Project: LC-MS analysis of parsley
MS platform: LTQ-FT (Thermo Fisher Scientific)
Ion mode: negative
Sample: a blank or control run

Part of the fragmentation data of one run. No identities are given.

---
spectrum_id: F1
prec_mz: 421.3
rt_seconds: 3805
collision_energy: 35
mzs: [375.2,357.4,403.0,385.4,325.2,339.3,354.0,376.9,348.1,403.7,284.9,349.9,247.1,386.5,359.0,372.0,241.1,337.1,378.4,333.0,353.4,401.1,207.4,383.8,415.5]
intensities: [1.00,0.91,0.80,0.31,0.20,0.16,0.15,0.11,0.10,0.09,0.08,0.06,0.06,0.06,0.06,0.05,0.05,0.05,0.05,0.04,0.04,0.03,0.03,0.03,0.03]

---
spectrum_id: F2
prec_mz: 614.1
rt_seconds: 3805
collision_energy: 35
mzs: [596.3,504.4,570.4,556.4,604.0,514.3,552.1,591.4,513.0,559.4,495.5,550.4,595.6,569.7,518.6,360.0,545.9,568.0,314.0]
intensities: [1.00,0.90,0.58,0.48,0.45,0.44,0.42,0.41,0.39,0.37,0.27,0.27,0.27,0.22,0.21,0.17,0.17,0.16,0.09]

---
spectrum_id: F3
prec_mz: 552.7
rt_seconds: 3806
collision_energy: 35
mzs: [456.2,221.9,534.4,219.9,485.3,514.3,516.3,511.8,539.1,473.5,220.8,507.3,544.4,529.2,535.3,310.2,506.6,202.1,490.1]
intensities: [1.00,0.64,0.24,0.14,0.14,0.13,0.12,0.09,0.07,0.06,0.04,0.04,0.04,0.04,0.04,0.03,0.03,0.03,0.03]

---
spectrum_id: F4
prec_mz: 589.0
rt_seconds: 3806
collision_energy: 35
mzs: [481.2,379.8,542.1,493.6,281.2,580.6,588.9,552.3]
intensities: [1.00,0.07,0.07,0.06,0.05,0.04,0.04,0.03]

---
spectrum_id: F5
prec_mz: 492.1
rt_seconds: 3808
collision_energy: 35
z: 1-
mzs: [456.3,454.2,455.2,445.5,446.5,474.9,407.0,474.0]
intensities: [1.00,0.61,0.25,0.18,0.07,0.04,0.04,0.04]

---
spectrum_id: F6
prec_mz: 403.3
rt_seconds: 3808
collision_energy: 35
mzs: [357.2,339.2,385.1,307.0,359.1,367.1,303.2,365.1,219.0,386.1,343.1,329.1,274.8,321.5,143.0,361.0,289.1,331.6,375.1,253.3,293.1,257.3,369.3,310.9]
intensities: [1.00,0.81,0.55,0.21,0.19,0.12,0.11,0.10,0.10,0.09,0.08,0.07,0.06,0.06,0.05,0.05,0.05,0.05,0.04,0.04,0.04,0.04,0.04,0.03]

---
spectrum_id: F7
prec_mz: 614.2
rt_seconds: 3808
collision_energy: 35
mzs: [597.2,568.5,596.3,546.2,463.0,578.1,567.9,570.7,571.4,293.0,542.3,528.2,569.8,321.2,594.9,467.9]
intensities: [1.00,0.77,0.76,0.36,0.29,0.23,0.18,0.15,0.14,0.13,0.12,0.12,0.10,0.06,0.06,0.04]

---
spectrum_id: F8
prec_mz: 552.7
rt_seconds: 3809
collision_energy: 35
mzs: [456.2,221.9,516.0,535.4,470.3,454.5,220.0,458.5,534.4,203.8,223.0,516.8,484.1,533.8,457.4,521.0,162.9,300.2,514.1,493.4,407.4,353.0,167.1]
intensities: [1.00,0.86,0.29,0.19,0.12,0.11,0.10,0.09,0.08,0.06,0.06,0.06,0.06,0.06,0.06,0.05,0.05,0.04,0.04,0.03,0.03,0.03,0.03]

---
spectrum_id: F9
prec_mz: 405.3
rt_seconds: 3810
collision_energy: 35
mzs: [359.2,341.3,387.3,361.8]
intensities: [1.00,0.17,0.10,0.06]

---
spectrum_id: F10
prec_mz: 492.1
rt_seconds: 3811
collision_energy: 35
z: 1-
mzs: [456.4,454.2,455.5,445.4,446.4,407.1,473.8]
intensities: [1.00,0.45,0.39,0.30,0.13,0.06,0.04]

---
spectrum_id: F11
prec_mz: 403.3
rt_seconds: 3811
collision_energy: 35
mzs: [357.2,339.3,385.3,367.2,359.1,275.3,219.5,201.3,173.0,307.3,376.0,171.1,366.4]
intensities: [1.00,0.56,0.26,0.13,0.13,0.06,0.06,0.05,0.04,0.04,0.03,0.03,0.03]

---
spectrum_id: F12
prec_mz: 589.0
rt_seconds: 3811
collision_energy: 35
mzs: [481.0,461.5,559.9]
intensities: [1.00,0.04,0.03]

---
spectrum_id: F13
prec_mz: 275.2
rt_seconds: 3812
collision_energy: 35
mzs: [257.2]
intensities: [1.00]

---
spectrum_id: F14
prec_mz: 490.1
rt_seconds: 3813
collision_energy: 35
mzs: [454.3]
intensities: [1.00]

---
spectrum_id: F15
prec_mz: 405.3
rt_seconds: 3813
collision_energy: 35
mzs: [359.4,341.4,387.3,369.4,361.4]
intensities: [1.00,0.23,0.07,0.04,0.03]

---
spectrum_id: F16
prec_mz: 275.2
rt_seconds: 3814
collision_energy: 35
mzs: [257.2,259.3]
intensities: [1.00,0.04]

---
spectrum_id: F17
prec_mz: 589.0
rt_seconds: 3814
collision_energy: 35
mzs: [481.1,570.4,553.8,331.1]
intensities: [1.00,0.05,0.04,0.03]

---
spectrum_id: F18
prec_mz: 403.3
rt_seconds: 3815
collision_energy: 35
mzs: [357.3,339.3,385.0,359.0,367.1,247.0,360.4,383.0,307.1,395.3,335.2,374.8,289.1,317.5,388.1,131.1,365.2,358.0,321.2]
intensities: [1.00,0.74,0.35,0.20,0.12,0.08,0.08,0.07,0.06,0.05,0.05,0.04,0.04,0.04,0.04,0.04,0.04,0.03,0.03]

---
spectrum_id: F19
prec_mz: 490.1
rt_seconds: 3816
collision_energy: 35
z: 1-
mzs: [454.2,443.8,472.9]
intensities: [1.00,0.06,0.03]

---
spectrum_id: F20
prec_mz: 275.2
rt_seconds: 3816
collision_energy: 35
mzs: [257.2]
intensities: [1.00]

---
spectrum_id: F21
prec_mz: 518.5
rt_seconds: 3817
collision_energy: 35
mzs: [482.3,472.3,480.4,456.1,450.9,491.0,475.2,427.7,500.9,446.2,444.3,426.2,501.8,483.2,499.8,477.2,407.1,387.2,393.4,414.9,455.0,502.6,321.5,422.4,270.2,474.4,443.1,504.4]
intensities: [1.00,0.43,0.28,0.20,0.20,0.19,0.17,0.12,0.12,0.11,0.11,0.10,0.09,0.08,0.07,0.07,0.07,0.06,0.06,0.06,0.05,0.05,0.05,0.05,0.04,0.04,0.04,0.04]

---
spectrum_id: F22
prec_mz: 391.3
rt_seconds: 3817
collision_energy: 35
mzs: [345.2,373.2,327.4,374.1,355.5,347.1,329.2,124.7,291.5,267.4]
intensities: [1.00,0.14,0.09,0.06,0.05,0.04,0.04,0.03,0.03,0.03]

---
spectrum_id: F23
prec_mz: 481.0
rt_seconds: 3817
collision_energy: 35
mzs: [457.9,435.3,463.4,169.1,385.2,434.4,462.5,443.5,444.2,437.2,472.4,394.0,281.0,331.2,465.9,219.9,412.8,442.3,407.3,418.5,226.9,445.4,419.4,248.2,410.1,413.4,213.1,284.2]
intensities: [1.00,0.64,0.58,0.56,0.56,0.53,0.53,0.41,0.38,0.37,0.36,0.34,0.33,0.33,0.32,0.28,0.28,0.27,0.25,0.25,0.23,0.21,0.21,0.20,0.19,0.19,0.16,0.14]

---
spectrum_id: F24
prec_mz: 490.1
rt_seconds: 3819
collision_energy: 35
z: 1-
mzs: [454.2,444.3,452.2,443.4]
intensities: [1.00,0.04,0.04,0.03]

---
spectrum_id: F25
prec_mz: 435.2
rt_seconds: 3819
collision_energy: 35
mzs: [353.4,389.1,371.2,398.6,406.5,335.4,391.9,417.1,339.2,339.8,222.9,321.4,274.9,372.0,271.1,400.2,399.5,183.9,413.6,415.3,366.9,405.4,374.9,259.5,188.0,167.9,345.2,233.2]
intensities: [1.00,0.95,0.75,0.56,0.52,0.50,0.45,0.42,0.38,0.35,0.25,0.21,0.18,0.18,0.17,0.17,0.16,0.16,0.16,0.14,0.13,0.13,0.13,0.09,0.09,0.08,0.07,0.07]

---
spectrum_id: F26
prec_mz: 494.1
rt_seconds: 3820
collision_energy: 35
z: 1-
mzs: [456.3,458.3,457.2,455.2,475.6,447.3,448.2,479.3,450.0]
intensities: [1.00,0.64,0.38,0.18,0.15,0.08,0.07,0.06,0.03]

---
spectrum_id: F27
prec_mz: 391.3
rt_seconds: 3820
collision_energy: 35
mzs: [345.3,373.0,327.3,355.6,322.8,347.3,373.8,353.0,342.8]
intensities: [1.00,0.22,0.20,0.11,0.09,0.08,0.06,0.03,0.03]

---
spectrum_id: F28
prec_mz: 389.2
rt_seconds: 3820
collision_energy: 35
mzs: [371.4,343.1,289.2,345.6,233.4,293.1,353.3,325.2,247.2,281.0,329.3,199.2,285.2,253.2,301.2,303.6,297.0,188.9,344.9,313.1,219.1,365.4]
intensities: [1.00,0.35,0.15,0.14,0.14,0.13,0.08,0.08,0.07,0.06,0.05,0.05,0.05,0.05,0.05,0.05,0.05,0.05,0.04,0.04,0.04,0.04]

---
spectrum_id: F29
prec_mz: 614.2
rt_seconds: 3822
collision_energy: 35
mzs: [605.2,595.9,570.0,540.4,412.6,517.8,596.7,599.7,549.8,470.6,554.7,514.8,568.0,365.3,542.3,343.6,509.0,179.6,545.6,546.3,396.2]
intensities: [1.00,0.72,0.66,0.39,0.29,0.22,0.18,0.18,0.15,0.14,0.11,0.11,0.11,0.11,0.09,0.09,0.09,0.08,0.06,0.06,0.06]

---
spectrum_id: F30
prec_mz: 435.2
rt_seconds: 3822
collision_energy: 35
mzs: [389.2,339.2,417.1,335.2,371.4,387.6,398.3,284.2,331.5,400.1,417.8,425.5,391.0,322.1,426.1,344.7,392.3,399.1,330.2,348.2,328.2,224.2,397.5,233.5,321.4,408.4,366.9,307.8]
intensities: [1.00,0.55,0.43,0.31,0.28,0.26,0.25,0.24,0.23,0.23,0.22,0.21,0.20,0.18,0.18,0.17,0.16,0.16,0.13,0.13,0.13,0.11,0.11,0.11,0.11,0.11,0.10,0.10]

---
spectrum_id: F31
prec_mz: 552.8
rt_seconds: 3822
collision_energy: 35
mzs: [456.2,221.8,516.4,507.2,534.3,514.1,544.2,529.2,492.4,315.7,203.7,219.9,517.0,480.3,457.0,496.5,168.9,239.8,484.8,463.2]
intensities: [1.00,0.56,0.29,0.19,0.15,0.10,0.08,0.07,0.07,0.06,0.06,0.06,0.06,0.05,0.05,0.05,0.04,0.04,0.03,0.03]

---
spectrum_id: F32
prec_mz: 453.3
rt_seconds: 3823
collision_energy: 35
mzs: [407.3,201.0,215.8,434.9,417.4,439.4,415.2,237.4,337.6,416.0,274.9,408.0]
intensities: [1.00,0.13,0.07,0.07,0.06,0.04,0.04,0.04,0.04,0.04,0.04,0.04]

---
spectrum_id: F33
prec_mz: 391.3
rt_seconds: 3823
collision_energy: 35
mzs: [345.2,373.2,327.2,355.4,382.0,348.2,347.1,221.9,371.1,329.5,356.3,333.0,363.1,335.1,346.1]
intensities: [1.00,0.42,0.14,0.10,0.10,0.06,0.06,0.06,0.05,0.04,0.04,0.03,0.03,0.03,0.03]

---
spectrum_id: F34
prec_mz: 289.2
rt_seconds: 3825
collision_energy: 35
mzs: [271.2,273.1]
intensities: [1.00,0.03]

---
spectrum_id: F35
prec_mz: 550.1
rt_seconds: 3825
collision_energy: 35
mzs: [454.3,219.9,514.2,504.1,532.0,512.2,526.4,460.6,201.9,326.4,531.2,373.8,481.6,463.9,200.8]
intensities: [1.00,0.62,0.34,0.12,0.09,0.09,0.08,0.07,0.05,0.05,0.05,0.04,0.04,0.04,0.03]

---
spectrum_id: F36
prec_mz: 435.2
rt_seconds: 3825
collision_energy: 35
mzs: [389.3,427.1,417.1,339.3,350.3,377.8,371.3,400.0,391.3,353.4,337.4,351.4,343.2,335.3,415.4,285.3,304.7,209.8,320.8,297.1,370.2,421.1,398.3]
intensities: [1.00,0.22,0.18,0.16,0.15,0.15,0.15,0.14,0.14,0.13,0.13,0.11,0.11,0.08,0.08,0.08,0.07,0.06,0.05,0.04,0.04,0.04,0.03]

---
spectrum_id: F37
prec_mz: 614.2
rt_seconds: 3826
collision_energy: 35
mzs: [568.0,541.8,595.7,521.5,576.4,358.2,555.5,184.9,289.1,419.5,369.4,481.5,587.0,503.3,340.0,596.9]
intensities: [1.00,0.74,0.58,0.35,0.23,0.23,0.22,0.20,0.19,0.18,0.17,0.13,0.12,0.06,0.04,0.04]

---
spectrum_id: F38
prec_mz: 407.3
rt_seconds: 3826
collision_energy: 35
mzs: [311.0,389.2,361.3,343.4,292.9,372.2,311.9,340.1,397.9,377.9,329.3,333.5]
intensities: [1.00,0.45,0.38,0.28,0.16,0.07,0.06,0.05,0.04,0.03,0.03,0.03]

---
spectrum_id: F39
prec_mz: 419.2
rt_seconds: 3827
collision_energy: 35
mzs: [373.2,355.3,400.9,301.2,337.2,323.1,383.4,390.8,157.2]
intensities: [1.00,0.62,0.25,0.08,0.07,0.04,0.03,0.03,0.03]

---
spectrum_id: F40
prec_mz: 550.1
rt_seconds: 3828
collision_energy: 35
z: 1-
mzs: [454.3,219.9,514.1,532.1,490.3,504.4,201.8,503.8,507.4,469.0,271.0,484.0]
intensities: [1.00,0.58,0.52,0.15,0.12,0.12,0.06,0.05,0.05,0.04,0.04,0.03]

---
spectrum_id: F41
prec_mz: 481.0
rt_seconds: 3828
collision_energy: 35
mzs: [331.0,436.2,434.6,462.7,220.0,281.2,444.2,287.5,409.1,463.7,169.0,417.4,412.9,350.1,471.7,443.1,343.1,437.4,442.2,445.4,219.1,481.0,384.2,432.9,435.3,439.9,201.8,220.6]
intensities: [1.00,0.71,0.67,0.62,0.47,0.45,0.43,0.39,0.37,0.36,0.34,0.34,0.21,0.21,0.19,0.18,0.15,0.13,0.12,0.12,0.10,0.10,0.08,0.06,0.06,0.05,0.05,0.04]

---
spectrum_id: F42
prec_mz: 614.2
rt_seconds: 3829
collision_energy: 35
mzs: [546.0,568.3,594.9,612.0,554.6,597.1,577.4,522.3,592.9,519.3,582.4,595.9,483.1,593.9,566.2,569.6,496.4,567.3,613.8,402.1,365.0,501.2,339.2]
intensities: [1.00,0.68,0.59,0.57,0.52,0.37,0.34,0.34,0.31,0.23,0.23,0.22,0.22,0.18,0.18,0.17,0.15,0.15,0.12,0.11,0.11,0.09,0.06]

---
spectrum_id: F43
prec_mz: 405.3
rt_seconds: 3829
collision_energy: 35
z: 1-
mzs: [311.0,389.2,361.3,343.3,311.9,371.2,293.0,329.4,345.6,339.1,363.9,390.2]
intensities: [1.00,0.63,0.48,0.21,0.14,0.12,0.12,0.06,0.05,0.04,0.04,0.03]

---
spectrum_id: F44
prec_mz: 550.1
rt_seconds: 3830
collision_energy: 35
mzs: [219.9,454.3,514.3,201.8,512.4,504.7,482.5,264.0,477.1,531.8,458.6,522.2,459.9,506.5,532.5,305.0]
intensities: [1.00,0.88,0.19,0.16,0.07,0.06,0.05,0.05,0.05,0.05,0.05,0.04,0.04,0.04,0.03,0.03]

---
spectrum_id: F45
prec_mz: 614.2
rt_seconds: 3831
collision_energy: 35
mzs: [568.0,569.0,577.8,333.2,590.6,506.3,517.7,605.6,593.6,589.0,587.9,425.3,212.3,365.1,529.8,531.8,522.0,578.4,595.8,555.8,528.7,493.8,596.5,598.4,498.9,545.0,566.9]
intensities: [1.00,0.55,0.34,0.29,0.27,0.21,0.21,0.20,0.15,0.14,0.14,0.13,0.13,0.12,0.12,0.11,0.09,0.09,0.09,0.08,0.08,0.07,0.06,0.06,0.05,0.04,0.04]

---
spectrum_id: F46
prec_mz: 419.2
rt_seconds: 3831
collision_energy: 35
mzs: [373.3,355.3,401.3,375.3,383.4,337.4,376.2,372.7,329.1,289.5,348.1,165.9,392.3]
intensities: [1.00,0.65,0.25,0.25,0.18,0.10,0.08,0.08,0.07,0.07,0.05,0.04,0.04]

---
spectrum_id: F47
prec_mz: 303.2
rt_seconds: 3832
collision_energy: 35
mzs: [285.2,287.3]
intensities: [1.00,0.04]

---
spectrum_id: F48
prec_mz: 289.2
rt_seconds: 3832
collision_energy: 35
mzs: [271.2]
intensities: [1.00]

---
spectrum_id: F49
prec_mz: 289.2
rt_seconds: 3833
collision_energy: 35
mzs: [271.2]
intensities: [1.00]

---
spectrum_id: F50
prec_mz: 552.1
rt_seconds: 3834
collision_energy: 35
mzs: [456.2,221.9,204.0,516.3,514.3,505.6,528.8,534.1,219.8,506.3,366.8,475.1,534.9,323.0,472.0,220.7,552.2,489.9]
intensities: [1.00,0.50,0.27,0.23,0.20,0.08,0.06,0.06,0.06,0.05,0.04,0.04,0.04,0.03,0.03,0.03,0.03,0.03]

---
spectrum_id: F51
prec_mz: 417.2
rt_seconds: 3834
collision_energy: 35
mzs: [371.1,353.3,399.3,349.1,373.0,247.1,249.2,277.3,388.9,302.8,335.1,341.0,304.9,347.7,285.1,344.9]
intensities: [1.00,0.56,0.52,0.17,0.16,0.10,0.05,0.04,0.04,0.04,0.04,0.04,0.04,0.03,0.03,0.03]
